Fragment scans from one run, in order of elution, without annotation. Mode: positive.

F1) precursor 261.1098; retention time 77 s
[[159.1174] 37, [177.0916] 24, [215.1070] 43, [237.9079] 117, [255.9189] 46, [261.1098] 999]

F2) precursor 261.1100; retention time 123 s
[[82.9164] 26, [100.1174] 27, [169.9021] 25, [171.1171] 31, [213.0478] 31, [215.1081] 51, [237.9089] 127, [252.2734] 29, [261.1100] 999]

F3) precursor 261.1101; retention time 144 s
[[82.1004] 23, [215.1073] 40, [237.9087] 65, [255.9188] 47, [261.1100] 999]

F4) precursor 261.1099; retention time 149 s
[[101.0183] 28, [159.1173] 29, [177.0906] 33, [237.9079] 49, [261.1100] 999]

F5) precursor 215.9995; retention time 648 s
[[87.9771] 999, [100.1119] 12, [151.9398] 59, [165.8012] 12, [169.9498] 17, [173.9888] 564, [174.9547] 12, [175.0347] 17, [175.0974] 30]

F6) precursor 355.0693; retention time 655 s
[[75.0264] 17, [91.0574] 999, [93.0367] 38, [109.0679] 10, [114.0735] 65, [266.9984] 30, [268.9784] 179, [285.0099] 609, [303.0205] 232, [339.0382] 12, [355.0703] 523]

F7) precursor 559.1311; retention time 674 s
[[91.0576] 171, [92.0571] 51, [93.0544] 69, [358.0676] 89, [360.0676] 138, [516.2549] 52, [559.1323] 999]

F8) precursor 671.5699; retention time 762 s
[[88.0621] 6, [101.1384] 6, [263.9594] 9, [315.7409] 7, [390.2984] 118, [472.3766] 104, [671.5705] 999]

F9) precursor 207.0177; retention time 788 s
[[98.9614] 10, [102.9561] 20, [115.9642] 999, [116.9720] 90, [119.0856] 11, [133.9747] 536, [138.9801] 15, [142.9758] 18, [148.0873] 21, [149.0713] 11, [155.9747] 12, [156.9908] 96, [165.1137] 29, [165.9913] 67, [184.0018] 185, [190.0973] 21, [207.0178] 22]

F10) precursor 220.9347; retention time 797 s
[[90.9767] 999, [107.0853] 10, [116.0026] 11, [133.1012] 18, [137.0597] 28, [161.0961] 100, [163.0751] 12, [165.0551] 59, [174.9859] 18, [175.1121] 44, [179.1070] 45, [193.1227] 23, [203.1074] 30, [205.7877] 10, [208.8126] 11]

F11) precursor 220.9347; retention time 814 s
[[90.9767] 999, [119.0857] 17, [125.0601] 15, [133.1013] 36, [137.0598] 52, [147.0803] 17, [157.1021] 13, [161.0964] 93, [165.0549] 126, [175.0754] 17, [175.1116] 60, [179.1064] 48, [193.1219] 43, [203.0686] 14, [203.1068] 40]

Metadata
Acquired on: Q Exactive
Method: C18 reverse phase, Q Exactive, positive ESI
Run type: blank
Project: Lab ETNP 2017 and 2018
Repository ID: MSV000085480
